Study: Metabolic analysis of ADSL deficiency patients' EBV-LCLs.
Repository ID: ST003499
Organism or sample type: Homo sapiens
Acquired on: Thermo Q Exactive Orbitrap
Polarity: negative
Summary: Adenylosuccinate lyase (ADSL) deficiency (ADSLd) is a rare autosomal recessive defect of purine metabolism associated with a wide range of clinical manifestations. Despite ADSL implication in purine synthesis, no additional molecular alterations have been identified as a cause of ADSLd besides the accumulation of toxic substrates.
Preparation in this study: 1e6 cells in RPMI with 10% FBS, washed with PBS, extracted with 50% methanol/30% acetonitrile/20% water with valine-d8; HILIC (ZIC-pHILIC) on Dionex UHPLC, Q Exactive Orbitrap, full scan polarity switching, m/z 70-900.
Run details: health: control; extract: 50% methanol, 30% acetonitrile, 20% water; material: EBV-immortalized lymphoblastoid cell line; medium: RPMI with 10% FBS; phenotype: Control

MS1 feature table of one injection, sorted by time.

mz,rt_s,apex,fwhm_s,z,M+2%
219.088,154,1.7e5,5,-,-
187.098,154,1.7e5,5,-,-
111.045,154,1.6e5,13,-,-
159.030,154,1.6e5,9,-,-
183.077,154,1.6e5,19,-,-
257.103,154,1.6e5,5,-,-
148.905,154,1.5e5,5,-,-
175.061,154,1.5e5,50,-,-
203.093,154,1.5e5,5,-,-
224.093,154,1.4e5,5,-,-
267.124,154,1.4e5,6,-,-
159.103,154,1.4e5,8,-,-
186.077,154,1.4e5,9,-,-
255.088,154,1.4e5,7,-,-
241.108,154,1.4e5,11,-,-
299.150,154,1.4e5,6,-,-
198.077,154,1.4e5,7,-,-
196.098,154,1.3e5,14,-,-
215.056,154,1.3e5,6,-,-
313.130,154,1.3e5,6,-,-
273.098,154,1.3e5,4,-,-
261.098,154,1.3e5,4,-,-
125.061,154,1.2e5,7,-,-
217.108,154,1.2e5,7,-,-
247.082,154,1.2e5,5,-,-
189.077,154,1.2e5,10,-,-
122.072,154,1.2e5,7,-,-
315.145,154,1.2e5,9,-,-
188.035,154,1.1e5,9,-,-
130.059,154,1.1e5,7,-,-
301.130,154,1.1e5,5,-,-
285.135,154,1.1e5,7,-,-
145.087,154,1.1e5,11,-,-
287.114,154,9.8e4,6,-,-
317.124,154,9.8e4,4,-,-
138.056,154,9.4e4,13,-,-
126.056,154,9.2e4,10,-,-
299.114,154,9.2e4,7,-,-
285.098,154,9.1e4,4,-,-
273.135,154,9.1e4,7,-,-
125.024,154,9.0e4,9,-,-
339.145,154,8.9e4,6,-,-
139.040,154,8.9e4,19,-,-
153.056,154,8.6e4,13,-,-
154.942,154,7.7e4,20,-,-
181.087,154,7.4e4,20,-,-
196.062,154,7.2e4,5,-,-
311.114,154,7.1e4,11,-,-
97.030,154,7.0e4,47,-,-
242.104,154,6.5e4,8,-,-
201.113,154,5.8e4,13,-,-
99.056,156,3.6e5,13,-,-
177.023,156,3.6e5,5,-,-
454.112,156,3.2e5,5,-,-
125.036,156,2.3e5,6,-,-
166.051,156,1.9e5,23,-,-
203.002,156,1.7e5,4,-,-
162.023,156,1.5e5,5,-,-
201.088,156,1.4e5,8,-,-
470.255,156,1.3e5,5,-,-
171.031,156,7.7e4,23,-,-
245.067,156,7.2e4,8,-,-
158.046,156,7.0e4,11,-,-
219.210,156,5.8e4,25,-,-
148.040,156,5.3e4,18,-,-
134.865,157,1.4e5,11,-,-
172.098,157,1.1e5,8,-,-
154.015,157,8.2e4,8,-,-
178.815,158,4.1e5,34,-,-
192.034,158,3.4e5,8,-,-
248.997,158,7.2e4,9,-,-
176.817,159,2.6e5,27,-,-
204.067,159,9.8e4,9,-,-
215.838,159,5.6e4,39,-,-
194.906,161,6.4e5,57,-,-
78.919,161,2.2e5,19,-,-
150.056,161,1.1e5,14,-,-
119.071,161,5.8e4,8,-,-
94.977,161,5.8e4,50,-,-
125.900,162,2.2e5,9,-,-
186.041,162,5.6e4,10,-,-
295.228,162,5.6e4,20,-,-
73.030,163,4.7e5,9,-,-
103.999,164,5.8e5,10,-,-
133.051,166,5.2e5,22,-,-
219.186,166,1.1e5,33,-,-
179.035,167,5.0e5,20,-,-
125.900,167,2.2e5,13,-,-
298.030,167,1.6e5,24,-,-
114.902,167,5.5e4,32,-,-
120.046,167,5.1e4,20,-,-
240.085,168,2.3e5,24,-,-
300.028,168,1.5e5,23,-,-
318.029,168,5.3e4,18,-,-
178.051,170,6.8e5,20,-,-
281.099,170,5.1e5,23,1,-
162.077,170,2.9e5,10,-,-
437.215,170,2.7e5,20,1,-
80.917,170,2.4e5,18,-,-
392.069,170,1.4e5,23,-,-
